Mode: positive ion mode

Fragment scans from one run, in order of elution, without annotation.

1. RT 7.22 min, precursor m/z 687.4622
MZ = np.array([687.464, 685.850, 685.413, 684.920, 684.416, 683.906, 667.141, 657.428, 651.378, 591.248, 382.242, 337.246, 329.301, 317.799, 315.224, 300.734, 283.265, 89.069])
int = np.array([999, 55, 69, 134, 124, 80, 73, 61, 53, 48, 53, 50, 48, 105, 59, 48, 48, 55])

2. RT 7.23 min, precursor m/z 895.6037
MZ = np.array([895.595, 894.079, 893.551, 876.677, 745.445, 723.445, 582.337, 541.359, 503.094, 491.722, 409.344, 409.286, 332.024, 328.298, 323.257, 309.296, 253.119, 143.106])
int = np.array([999, 19, 31, 20, 23, 20, 23, 23, 18, 22, 23, 20, 21, 18, 19, 18, 18, 25])

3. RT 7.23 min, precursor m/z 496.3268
MZ = np.array([496.330, 494.344, 493.408, 493.314, 486.852, 467.809, 458.331, 378.316, 372.188, 309.295, 301.284, 289.188, 233.079, 184.219, 177.115, 171.113, 133.075, 83.083])
int = np.array([999, 77, 95, 160, 105, 80, 80, 77, 80, 92, 95, 105, 89, 114, 172, 89, 101, 74])

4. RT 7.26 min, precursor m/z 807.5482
MZ = np.array([807.544, 804.523, 799.786, 791.412, 790.593, 790.543, 788.652, 745.512, 736.555, 713.007, 595.117, 536.788, 338.203, 323.252, 263.239, 254.202, 121.102, 89.059])
int = np.array([999, 34, 17, 16, 22, 17, 17, 18, 18, 25, 23, 16, 24, 16, 16, 20, 21, 20])

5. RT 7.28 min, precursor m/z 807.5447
MZ = np.array([807.545, 805.550, 804.997, 804.591, 804.551, 804.498, 803.571, 765.923, 751.502, 652.410, 551.310, 479.300, 468.316, 387.247, 309.279, 284.271, 184.074, 133.087])
int = np.array([999, 15, 16, 9, 13, 13, 15, 11, 9, 10, 10, 11, 10, 9, 11, 18, 9, 13])

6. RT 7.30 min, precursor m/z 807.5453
MZ = np.array([807.545, 805.543, 805.478, 804.997, 804.613, 804.447, 803.590, 783.411, 782.507, 768.910, 628.299, 619.518, 610.267, 569.314, 551.301, 284.260, 184.077, 94.070])
int = np.array([999, 20, 18, 13, 12, 20, 28, 13, 12, 15, 11, 13, 12, 12, 33, 12, 18, 11])

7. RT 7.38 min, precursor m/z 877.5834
MZ = np.array([877.584, 875.504, 874.584, 874.535, 873.628, 873.581, 759.458, 678.335, 629.940, 595.355, 551.307, 445.290, 353.303, 315.196, 252.086, 221.063, 214.989, 161.108])
int = np.array([999, 43, 26, 35, 30, 47, 36, 28, 38, 28, 29, 26, 35, 26, 27, 34, 26, 36])

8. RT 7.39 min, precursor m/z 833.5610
MZ = np.array([833.560, 830.570, 830.467, 765.025, 763.519, 737.950, 732.426, 713.516, 652.566, 647.440, 551.316, 497.293, 309.276, 307.257, 301.077, 283.279, 277.155, 134.090])
int = np.array([999, 44, 46, 26, 27, 23, 28, 20, 27, 23, 53, 23, 22, 23, 22, 23, 22, 22])

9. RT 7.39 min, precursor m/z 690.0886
MZ = np.array([690.086, 688.444, 687.944, 687.445, 686.933, 686.883, 686.468, 686.430, 675.774, 631.372, 419.341, 311.290, 309.275, 265.106, 249.188, 161.113, 155.110, 133.088])
int = np.array([999, 313, 226, 198, 254, 92, 158, 201, 97, 109, 86, 229, 84, 84, 84, 86, 104, 211])

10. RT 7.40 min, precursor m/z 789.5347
MZ = np.array([789.536, 787.502, 786.549, 786.474, 785.514, 603.533, 508.281, 457.291, 411.261, 380.226, 351.298, 309.277, 271.119, 221.003, 214.120, 165.130, 163.064, 89.060])
int = np.array([999, 22, 33, 35, 28, 28, 21, 17, 19, 19, 19, 27, 19, 17, 17, 19, 27, 17])

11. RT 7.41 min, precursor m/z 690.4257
MZ = np.array([690.424, 688.439, 687.946, 687.616, 687.497, 687.434, 686.943, 610.813, 527.323, 521.346, 435.317, 377.396, 312.297, 311.289, 309.280, 184.077, 159.102, 133.088])
int = np.array([999, 247, 107, 110, 132, 115, 118, 94, 86, 91, 91, 86, 97, 102, 247, 107, 94, 124])

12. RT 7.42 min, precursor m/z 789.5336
MZ = np.array([789.534, 787.527, 785.585, 771.687, 746.244, 739.474, 726.959, 690.080, 676.087, 646.734, 603.516, 546.782, 459.206, 363.302, 311.300, 206.901, 198.120, 173.130])
int = np.array([999, 21, 34, 18, 22, 23, 18, 20, 18, 36, 49, 23, 18, 22, 21, 23, 18, 26])

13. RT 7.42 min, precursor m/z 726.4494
MZ = np.array([726.439, 724.945, 724.398, 724.006, 723.969, 723.500, 693.400, 679.384, 567.370, 464.243, 365.157, 310.284, 310.249, 309.279, 253.164, 197.107, 131.071, 89.057])
int = np.array([999, 140, 128, 120, 109, 128, 84, 103, 78, 89, 78, 262, 98, 603, 103, 100, 78, 145])

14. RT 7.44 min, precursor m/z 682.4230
MZ = np.array([682.423, 680.743, 680.386, 679.941, 679.440, 679.376, 661.080, 660.757, 552.018, 523.322, 432.240, 312.298, 311.292, 310.268, 309.279, 133.087, 97.104, 89.058])
int = np.array([999, 59, 67, 89, 83, 63, 80, 57, 48, 54, 56, 79, 124, 51, 645, 91, 51, 68])

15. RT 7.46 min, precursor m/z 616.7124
MZ = np.array([616.711, 614.432, 613.908, 613.436, 558.017, 540.006, 477.988, 455.991, 413.979, 393.974, 351.958, 331.957, 311.296, 289.942, 287.947, 267.942, 248.922, 245.938])
int = np.array([999, 64, 69, 124, 97, 222, 144, 103, 71, 102, 86, 104, 153, 62, 90, 70, 61, 108])

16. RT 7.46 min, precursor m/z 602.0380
MZ = np.array([602.040, 600.372, 599.380, 598.891, 598.388, 560.855, 469.061, 437.233, 312.303, 311.293, 309.277, 299.220, 280.149, 276.156, 232.127, 221.143, 177.113, 133.087])
int = np.array([999, 90, 86, 84, 91, 57, 38, 61, 90, 400, 79, 60, 37, 47, 85, 40, 102, 63])

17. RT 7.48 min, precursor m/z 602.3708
MZ = np.array([602.370, 600.721, 600.464, 600.372, 600.036, 599.874, 599.385, 598.885, 597.305, 595.381, 573.360, 458.732, 343.244, 312.292, 311.295, 309.281, 166.085, 89.060])
int = np.array([999, 36, 27, 52, 65, 44, 112, 87, 26, 26, 52, 26, 49, 51, 241, 31, 36, 93])

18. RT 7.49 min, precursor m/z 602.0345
MZ = np.array([602.036, 600.383, 600.347, 599.381, 598.882, 598.374, 595.044, 341.309, 313.296, 312.310, 311.295, 309.284, 263.130, 232.127, 215.134, 177.109, 133.085, 86.097])
int = np.array([999, 68, 71, 190, 291, 61, 37, 36, 47, 61, 336, 45, 35, 57, 97, 37, 52, 36])

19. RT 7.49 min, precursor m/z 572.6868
MZ = np.array([572.684, 570.669, 570.402, 570.318, 569.883, 569.534, 569.404, 566.360, 344.253, 321.232, 312.300, 311.293, 309.282, 283.260, 221.139, 177.116, 174.072, 133.090])
int = np.array([999, 33, 357, 44, 122, 30, 822, 32, 39, 32, 73, 252, 34, 34, 59, 46, 30, 32])

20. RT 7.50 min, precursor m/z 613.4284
MZ = np.array([613.428, 611.386, 610.380, 588.363, 588.037, 587.699, 587.351, 583.887, 577.395, 466.337, 312.300, 311.295, 309.278, 217.120, 215.132, 184.074, 121.074, 89.058])
int = np.array([999, 12, 10, 13, 13, 14, 10, 8, 9, 9, 14, 16, 10, 8, 9, 8, 7, 17])

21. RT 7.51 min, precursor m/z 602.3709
MZ = np.array([602.370, 600.386, 599.872, 599.419, 599.378, 598.878, 598.384, 594.749, 591.877, 569.382, 553.416, 538.304, 526.311, 312.292, 311.293, 309.278, 177.111, 103.079])
int = np.array([999, 108, 53, 78, 98, 182, 73, 59, 52, 51, 46, 40, 41, 73, 200, 123, 46, 42])

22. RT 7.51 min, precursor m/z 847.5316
MZ = np.array([847.531, 845.574, 845.548, 845.144, 845.050, 844.075, 843.956, 843.576, 793.548, 791.479, 738.898, 711.422, 312.293, 311.296, 245.139, 243.131, 210.106, 177.110])
int = np.array([999, 111, 115, 44, 104, 48, 30, 33, 45, 30, 30, 30, 65, 298, 38, 30, 34, 41])

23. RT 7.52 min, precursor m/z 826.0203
MZ = np.array([826.019, 824.492, 824.042, 823.553, 823.046, 822.571, 822.046, 787.908, 697.343, 627.344, 312.297, 311.294, 275.195, 263.151, 240.054, 166.090, 131.073, 83.085])
int = np.array([999, 32, 106, 95, 141, 98, 35, 31, 33, 27, 121, 302, 28, 32, 34, 27, 28, 26])

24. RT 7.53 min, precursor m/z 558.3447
MZ = np.array([558.345, 556.361, 555.358, 554.862, 552.937, 551.586, 514.216, 321.248, 312.299, 311.296, 309.311, 309.276, 284.140, 265.812, 215.246, 177.117, 85.101, 81.069])
int = np.array([999, 45, 159, 123, 55, 49, 46, 45, 84, 255, 48, 76, 49, 46, 46, 71, 72, 46])

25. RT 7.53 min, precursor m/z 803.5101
MZ = np.array([803.505, 801.529, 801.029, 798.465, 793.016, 774.069, 763.908, 760.174, 712.916, 657.371, 580.201, 572.680, 516.409, 312.297, 311.295, 243.143, 133.086, 89.058])
int = np.array([999, 86, 89, 19, 20, 19, 17, 14, 18, 22, 23, 17, 14, 58, 232, 20, 18, 28])

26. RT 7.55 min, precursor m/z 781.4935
MZ = np.array([781.493, 779.954, 779.523, 779.031, 779.004, 778.552, 777.534, 774.576, 723.001, 585.450, 528.655, 527.347, 333.186, 331.209, 312.301, 311.296, 221.164, 89.058])
int = np.array([999, 46, 92, 51, 45, 36, 35, 18, 18, 20, 21, 20, 21, 20, 68, 202, 17, 30])

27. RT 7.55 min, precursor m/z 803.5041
MZ = np.array([803.508, 801.532, 801.031, 799.999, 739.512, 734.404, 410.351, 406.150, 312.300, 311.294, 307.266, 287.688, 283.094, 279.014, 273.253, 233.156, 207.014, 89.060])
int = np.array([999, 107, 56, 25, 26, 22, 21, 22, 36, 188, 26, 20, 23, 19, 20, 24, 19, 23])

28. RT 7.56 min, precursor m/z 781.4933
MZ = np.array([781.492, 779.527, 779.020, 778.525, 777.523, 742.706, 665.860, 562.849, 561.336, 479.285, 378.197, 313.316, 312.300, 311.295, 305.195, 199.128, 177.119, 133.085])
int = np.array([999, 66, 111, 56, 39, 18, 24, 23, 18, 20, 18, 20, 31, 182, 19, 19, 23, 36])

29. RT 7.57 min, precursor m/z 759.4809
MZ = np.array([759.477, 757.491, 757.001, 755.464, 753.043, 748.512, 708.338, 618.339, 617.395, 582.296, 462.293, 312.307, 311.295, 235.181, 199.131, 177.114, 155.107, 124.081])
int = np.array([999, 64, 118, 22, 20, 39, 21, 21, 24, 19, 21, 38, 217, 19, 31, 37, 24, 21])

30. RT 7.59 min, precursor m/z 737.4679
MZ = np.array([737.468, 735.932, 735.490, 734.987, 734.512, 733.545, 733.493, 727.501, 726.968, 703.003, 686.284, 313.286, 312.306, 311.294, 265.169, 243.153, 190.118, 133.086])
int = np.array([999, 23, 48, 116, 46, 46, 64, 22, 31, 24, 21, 23, 72, 135, 53, 25, 22, 33])

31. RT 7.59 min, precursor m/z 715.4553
MZ = np.array([715.453, 713.941, 713.441, 712.970, 712.908, 704.970, 704.451, 312.301, 311.295, 296.689, 269.146, 261.159, 177.112, 174.077, 133.088, 117.097, 103.080, 89.059])
int = np.array([999, 26, 23, 54, 22, 19, 28, 51, 148, 19, 20, 18, 25, 17, 24, 19, 17, 24])

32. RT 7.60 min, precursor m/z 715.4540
MZ = np.array([715.451, 713.489, 713.101, 712.979, 712.873, 712.422, 704.936, 704.461, 692.163, 313.303, 312.298, 311.294, 309.694, 309.277, 247.129, 232.128, 199.134, 177.111])
int = np.array([999, 48, 16, 96, 15, 28, 24, 15, 16, 16, 42, 210, 18, 20, 16, 18, 14, 26])

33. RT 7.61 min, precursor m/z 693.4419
MZ = np.array([693.440, 691.912, 691.480, 691.427, 690.967, 690.484, 690.426, 689.503, 683.457, 665.468, 531.337, 321.728, 312.298, 311.296, 253.085, 199.126, 155.099, 133.085])
int = np.array([999, 23, 32, 17, 60, 34, 29, 24, 15, 40, 17, 15, 31, 138, 16, 24, 27, 15])

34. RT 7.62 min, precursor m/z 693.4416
MZ = np.array([693.440, 691.462, 691.151, 690.961, 690.480, 690.081, 689.938, 689.472, 398.253, 332.719, 321.250, 312.301, 311.294, 283.263, 215.087, 188.097, 164.111, 127.110])
int = np.array([999, 45, 12, 90, 59, 12, 11, 35, 11, 10, 14, 56, 146, 11, 12, 10, 12, 12])

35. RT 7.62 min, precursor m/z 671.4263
MZ = np.array([671.428, 669.451, 668.935, 668.432, 661.405, 657.744, 653.928, 615.424, 510.143, 475.313, 427.211, 411.365, 355.388, 312.299, 311.294, 283.260, 133.088, 89.059])
int = np.array([999, 56, 35, 37, 23, 23, 22, 24, 21, 20, 20, 26, 25, 90, 184, 20, 33, 22])

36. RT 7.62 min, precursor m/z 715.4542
MZ = np.array([715.455, 713.931, 713.468, 713.163, 712.974, 712.444, 692.669, 682.896, 638.885, 371.225, 312.293, 311.328, 311.294, 275.148, 247.150, 199.131, 167.108, 134.084])
int = np.array([999, 47, 79, 23, 48, 49, 21, 24, 21, 26, 67, 61, 161, 21, 24, 24, 26, 35])

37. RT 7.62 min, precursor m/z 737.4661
MZ = np.array([737.466, 735.488, 734.994, 734.537, 734.503, 734.461, 733.506, 551.344, 423.225, 381.292, 377.170, 313.174, 311.292, 309.290, 306.158, 239.138, 209.108, 83.043])
int = np.array([999, 137, 80, 51, 45, 44, 72, 32, 29, 30, 27, 38, 141, 64, 32, 34, 31, 30])

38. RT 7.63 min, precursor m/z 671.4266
MZ = np.array([671.428, 669.456, 668.947, 668.429, 668.394, 667.907, 639.883, 395.113, 365.762, 353.218, 312.299, 311.296, 299.217, 267.182, 221.137, 219.125, 177.106, 133.087])
int = np.array([999, 26, 78, 47, 20, 19, 13, 13, 15, 13, 47, 75, 14, 20, 20, 14, 18, 25])

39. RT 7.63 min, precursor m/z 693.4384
MZ = np.array([693.438, 691.463, 690.925, 690.479, 689.482, 665.386, 587.303, 443.360, 355.327, 311.293, 309.279, 296.286, 283.247, 276.150, 267.261, 217.155, 117.068, 89.058])
int = np.array([999, 55, 55, 112, 30, 35, 40, 31, 33, 202, 30, 32, 40, 30, 32, 29, 30, 56])

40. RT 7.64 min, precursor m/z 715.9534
MZ = np.array([715.955, 713.938, 713.465, 709.464, 704.563, 679.474, 441.339, 346.238, 329.186, 312.291, 311.296, 310.287, 309.339, 233.168, 215.126, 209.078, 198.962, 178.098])
int = np.array([999, 29, 79, 32, 28, 29, 30, 29, 32, 30, 132, 30, 43, 28, 33, 28, 49, 32])

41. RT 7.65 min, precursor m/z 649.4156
MZ = np.array([649.409, 647.440, 646.940, 646.491, 646.447, 626.862, 610.372, 592.226, 503.175, 498.276, 477.305, 331.153, 312.299, 311.291, 288.081, 265.141, 177.117, 117.073])
int = np.array([999, 31, 37, 21, 70, 18, 19, 17, 20, 18, 15, 17, 48, 159, 17, 15, 35, 20])

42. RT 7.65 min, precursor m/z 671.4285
MZ = np.array([671.426, 669.445, 668.959, 668.424, 664.022, 529.306, 423.351, 319.221, 312.298, 311.291, 309.299, 217.111, 199.129, 177.115, 175.142, 133.087, 114.141, 89.061])
int = np.array([999, 53, 82, 43, 33, 29, 28, 33, 81, 206, 27, 32, 29, 56, 28, 42, 26, 43])

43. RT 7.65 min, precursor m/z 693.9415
MZ = np.array([693.941, 691.472, 690.940, 690.428, 671.868, 635.395, 627.391, 613.868, 611.379, 584.483, 347.171, 312.292, 311.293, 309.284, 308.708, 184.074, 177.109, 168.110])
int = np.array([999, 114, 53, 56, 56, 58, 54, 49, 49, 56, 53, 77, 211, 60, 51, 78, 82, 49])

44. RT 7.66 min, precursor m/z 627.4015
MZ = np.array([627.400, 625.406, 624.917, 624.040, 560.025, 540.010, 352.263, 312.947, 312.295, 311.295, 309.297, 287.951, 283.262, 265.171, 247.926, 245.940, 170.052, 133.079])
int = np.array([999, 32, 26, 157, 29, 20, 23, 22, 44, 177, 21, 24, 23, 22, 22, 27, 24, 31])

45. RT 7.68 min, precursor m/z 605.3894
MZ = np.array([605.386, 603.405, 602.914, 602.436, 602.371, 595.864, 566.361, 557.695, 523.456, 397.251, 362.358, 324.933, 312.298, 311.295, 265.254, 221.128, 193.191, 179.135])
int = np.array([999, 29, 36, 44, 30, 23, 20, 24, 20, 19, 31, 24, 51, 203, 18, 18, 20, 20])

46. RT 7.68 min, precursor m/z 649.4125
MZ = np.array([649.419, 647.419, 647.071, 646.920, 646.503, 646.454, 645.904, 561.226, 443.345, 349.182, 311.296, 265.161, 254.149, 221.135, 188.104, 176.139, 121.104, 108.088])
int = np.array([999, 94, 30, 71, 66, 149, 44, 30, 33, 36, 172, 33, 39, 40, 34, 37, 36, 29])

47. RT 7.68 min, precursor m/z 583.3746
MZ = np.array([583.376, 581.369, 566.988, 562.299, 523.319, 517.168, 480.301, 428.373, 425.305, 312.301, 311.294, 309.699, 254.140, 241.155, 206.910, 177.113, 115.074, 111.056])
int = np.array([999, 90, 45, 45, 47, 43, 57, 41, 45, 141, 491, 47, 53, 47, 53, 182, 41, 53])

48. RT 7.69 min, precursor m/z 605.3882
MZ = np.array([605.384, 603.861, 603.386, 603.328, 602.910, 602.458, 602.423, 465.266, 463.246, 433.314, 386.227, 312.297, 311.295, 219.129, 199.126, 174.101, 133.085, 85.069])
int = np.array([999, 41, 47, 27, 42, 35, 31, 21, 30, 24, 22, 25, 206, 21, 32, 31, 54, 22])

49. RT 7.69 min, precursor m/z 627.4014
MZ = np.array([627.401, 625.044, 624.913, 624.087, 624.030, 617.413, 591.541, 575.410, 570.079, 559.010, 542.002, 439.348, 312.291, 311.292, 309.282, 289.943, 247.911, 171.106])
int = np.array([999, 69, 36, 43, 302, 36, 33, 33, 30, 50, 37, 29, 41, 155, 31, 35, 30, 49])

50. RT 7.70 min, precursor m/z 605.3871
MZ = np.array([605.387, 603.405, 602.905, 602.483, 602.051, 585.341, 471.994, 444.355, 409.813, 386.296, 362.283, 312.300, 311.296, 254.144, 246.155, 229.123, 177.117, 149.133])
int = np.array([999, 59, 23, 20, 28, 23, 21, 19, 20, 26, 23, 39, 190, 20, 33, 27, 38, 21])

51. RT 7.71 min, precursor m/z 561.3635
MZ = np.array([561.364, 559.519, 559.271, 558.440, 540.565, 496.370, 448.222, 365.262, 311.293, 249.147, 234.074, 225.065, 221.121, 218.152, 199.130, 177.115, 133.094, 89.057])
int = np.array([999, 92, 57, 55, 69, 59, 49, 67, 322, 67, 47, 61, 73, 84, 80, 90, 126, 75])

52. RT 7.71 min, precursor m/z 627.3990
MZ = np.array([627.402, 625.083, 625.026, 624.924, 624.034, 616.918, 561.364, 542.038, 542.002, 441.373, 351.947, 333.957, 325.266, 311.327, 311.296, 289.238, 247.923, 182.968])
int = np.array([999, 62, 75, 55, 503, 35, 35, 38, 39, 34, 43, 56, 35, 35, 154, 42, 54, 33])

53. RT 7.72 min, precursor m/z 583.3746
MZ = np.array([583.375, 581.415, 581.378, 581.303, 580.931, 580.884, 577.370, 572.379, 422.346, 312.319, 312.295, 311.293, 289.169, 265.936, 188.107, 177.117, 124.082, 89.060])
int = np.array([999, 30, 24, 20, 25, 21, 23, 20, 22, 19, 32, 92, 20, 20, 41, 31, 29, 20])

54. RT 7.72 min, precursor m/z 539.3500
MZ = np.array([539.351, 537.364, 537.270, 482.712, 478.955, 423.369, 317.677, 312.297, 311.290, 275.104, 254.155, 243.156, 243.068, 189.042, 177.126, 169.111, 155.180, 133.083])
int = np.array([999, 83, 63, 107, 66, 60, 69, 199, 466, 95, 75, 81, 75, 78, 115, 95, 81, 78])

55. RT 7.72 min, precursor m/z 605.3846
MZ = np.array([605.388, 603.428, 603.336, 602.882, 602.437, 601.871, 594.406, 528.849, 485.296, 476.325, 468.321, 337.195, 321.198, 312.298, 311.293, 236.154, 207.043, 109.101])
int = np.array([999, 81, 44, 44, 43, 43, 84, 56, 37, 46, 41, 49, 40, 53, 125, 56, 38, 35])

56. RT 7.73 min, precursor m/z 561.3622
MZ = np.array([561.361, 559.412, 558.856, 558.405, 558.341, 557.842, 553.973, 528.360, 523.349, 508.283, 365.291, 341.196, 335.197, 312.300, 311.298, 295.115, 294.102, 155.095])
int = np.array([999, 27, 32, 51, 37, 24, 27, 23, 27, 29, 25, 28, 28, 51, 64, 23, 28, 28])

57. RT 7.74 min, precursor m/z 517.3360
MZ = np.array([517.332, 515.297, 498.404, 459.289, 437.337, 399.278, 338.799, 332.263, 311.291, 267.269, 253.105, 227.125, 210.117, 177.114, 159.851, 133.080, 128.961, 123.039])
int = np.array([999, 75, 51, 53, 53, 72, 53, 53, 293, 80, 61, 99, 88, 59, 67, 48, 77, 80])

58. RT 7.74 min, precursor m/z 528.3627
MZ = np.array([525.320, 473.284, 468.364, 449.360, 437.106, 321.732, 312.300, 311.296, 292.018, 270.132, 264.098, 227.121, 201.149, 189.161, 184.077, 171.040, 89.059, 87.045])
int = np.array([236, 236, 225, 404, 258, 326, 359, 999, 281, 225, 225, 292, 247, 303, 303, 281, 337, 247])

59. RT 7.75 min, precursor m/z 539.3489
MZ = np.array([539.347, 537.847, 537.345, 536.856, 534.335, 517.030, 508.852, 404.977, 343.774, 311.292, 277.161, 236.972, 232.132, 227.120, 177.112, 133.085, 124.121, 89.062])
int = np.array([999, 30, 36, 25, 16, 15, 18, 15, 16, 85, 18, 19, 30, 19, 33, 14, 15, 40])

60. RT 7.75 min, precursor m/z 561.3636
MZ = np.array([561.365, 559.371, 558.851, 558.412, 545.135, 517.287, 484.993, 453.520, 453.084, 445.018, 421.250, 335.022, 312.292, 311.292, 276.938, 257.136, 133.084, 109.099])
int = np.array([999, 41, 34, 43, 24, 35, 23, 25, 29, 35, 26, 25, 44, 139, 30, 23, 23, 22])

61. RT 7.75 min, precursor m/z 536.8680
MZ = np.array([535.191, 533.406, 525.301, 503.329, 369.123, 367.319, 348.199, 312.300, 311.296, 289.140, 253.150, 221.131, 207.035, 151.073, 133.085, 131.058, 124.073, 87.041])
int = np.array([131, 107, 107, 149, 131, 137, 172, 351, 999, 107, 166, 101, 107, 101, 125, 161, 166, 137])

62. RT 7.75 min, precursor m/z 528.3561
MZ = np.array([525.322, 506.440, 496.306, 486.363, 343.256, 340.281, 313.278, 312.302, 311.297, 283.114, 281.167, 271.253, 232.133, 221.146, 192.043, 164.042, 101.061, 98.103])
int = np.array([139, 117, 155, 205, 150, 161, 133, 111, 999, 144, 128, 155, 222, 128, 166, 178, 150, 133])

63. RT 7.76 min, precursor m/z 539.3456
MZ = np.array([539.349, 536.381, 499.309, 441.269, 435.221, 392.319, 312.297, 311.298, 304.873, 286.210, 283.211, 283.085, 243.141, 228.140, 149.075, 89.059, 82.943, 81.022])
int = np.array([999, 45, 39, 45, 34, 42, 35, 192, 34, 49, 34, 34, 61, 39, 42, 49, 39, 45])

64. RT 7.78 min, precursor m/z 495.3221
MZ = np.array([495.322, 493.813, 493.681, 492.922, 457.369, 453.364, 453.291, 453.049, 313.148, 312.299, 311.298, 267.274, 209.157, 200.120, 162.895, 155.100, 133.085, 89.058])
int = np.array([999, 24, 19, 27, 19, 21, 24, 26, 21, 34, 122, 28, 25, 34, 24, 24, 40, 26])

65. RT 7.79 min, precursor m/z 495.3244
MZ = np.array([495.322, 493.355, 493.321, 484.906, 454.329, 428.363, 311.290, 281.141, 260.045, 202.067, 194.160, 176.103, 157.096, 146.098, 134.062, 133.087, 91.075, 89.061])
int = np.array([999, 26, 27, 27, 23, 20, 70, 22, 21, 24, 22, 25, 55, 25, 31, 42, 25, 27])

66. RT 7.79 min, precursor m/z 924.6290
MZ = np.array([924.628, 923.013, 922.621, 922.002, 921.670, 921.078, 920.578, 862.552, 845.626, 807.444, 741.453, 725.823, 566.949, 461.412, 415.190, 372.995, 321.926, 178.905])
int = np.array([999, 36, 20, 44, 46, 22, 20, 26, 22, 25, 21, 26, 20, 26, 20, 20, 24, 25])

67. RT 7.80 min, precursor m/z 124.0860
MZ = np.array([124.087, 116.971, 84.053])
int = np.array([999, 43, 80])

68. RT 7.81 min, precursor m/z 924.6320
MZ = np.array([924.629, 922.007, 921.596, 921.090, 895.592, 894.020, 790.003, 766.463, 678.010, 672.403, 660.419, 422.992, 401.146, 335.241, 271.097, 267.268, 236.964, 213.163])
int = np.array([999, 75, 38, 28, 28, 33, 55, 33, 29, 46, 33, 36, 26, 26, 28, 28, 25, 25])

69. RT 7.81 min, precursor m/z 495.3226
MZ = np.array([495.324, 493.333, 493.229, 492.377, 453.321, 439.048, 311.294, 311.159, 303.245, 286.091, 284.179, 212.970, 173.144, 173.082, 159.116, 153.001, 133.086, 101.097])
int = np.array([999, 69, 75, 84, 75, 66, 139, 66, 92, 64, 64, 64, 66, 84, 81, 92, 64, 61])

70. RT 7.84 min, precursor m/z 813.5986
MZ = np.array([813.593, 810.528, 809.631, 809.569, 809.466, 785.919, 785.528, 478.414, 312.303, 312.271, 311.295, 293.200, 265.117, 245.154, 221.145, 143.105, 123.120, 89.059])
int = np.array([227, 74, 59, 70, 72, 63, 85, 59, 177, 113, 999, 96, 89, 70, 100, 65, 63, 68])

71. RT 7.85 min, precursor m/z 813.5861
MZ = np.array([813.596, 811.992, 810.498, 810.005, 798.394, 728.439, 699.794, 631.538, 562.841, 486.371, 312.303, 311.295, 265.167, 200.957, 136.078, 133.103, 133.079, 89.062])
int = np.array([151, 74, 69, 82, 131, 85, 69, 77, 85, 61, 187, 999, 97, 72, 77, 69, 118, 79])

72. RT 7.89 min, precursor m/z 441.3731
MZ = np.array([441.375, 400.397, 299.277, 287.231, 269.231, 247.206, 245.196, 235.169, 217.165, 207.181, 177.165, 173.128, 163.152, 137.160, 137.133, 120.087, 119.089, 109.103])
int = np.array([999, 27, 23, 40, 30, 31, 22, 33, 22, 27, 49, 23, 33, 27, 27, 30, 28, 36])

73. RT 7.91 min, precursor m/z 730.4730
MZ = np.array([730.474, 728.941, 728.507, 727.990, 727.936, 707.958, 692.148, 653.337, 560.370, 458.291, 312.302, 311.299, 265.168, 227.212, 181.074, 175.099, 173.076, 117.092])
int = np.array([999, 115, 190, 141, 83, 73, 78, 68, 66, 83, 107, 183, 88, 76, 71, 102, 68, 105])

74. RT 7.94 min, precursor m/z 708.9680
MZ = np.array([708.960, 707.431, 706.501, 706.451, 705.500, 698.462, 665.027, 649.453, 641.607, 597.408, 545.349, 453.288, 339.793, 288.182, 195.145, 177.120, 175.136, 89.061])
int = np.array([758, 90, 469, 145, 999, 93, 84, 77, 93, 90, 80, 93, 90, 100, 145, 77, 138, 109])
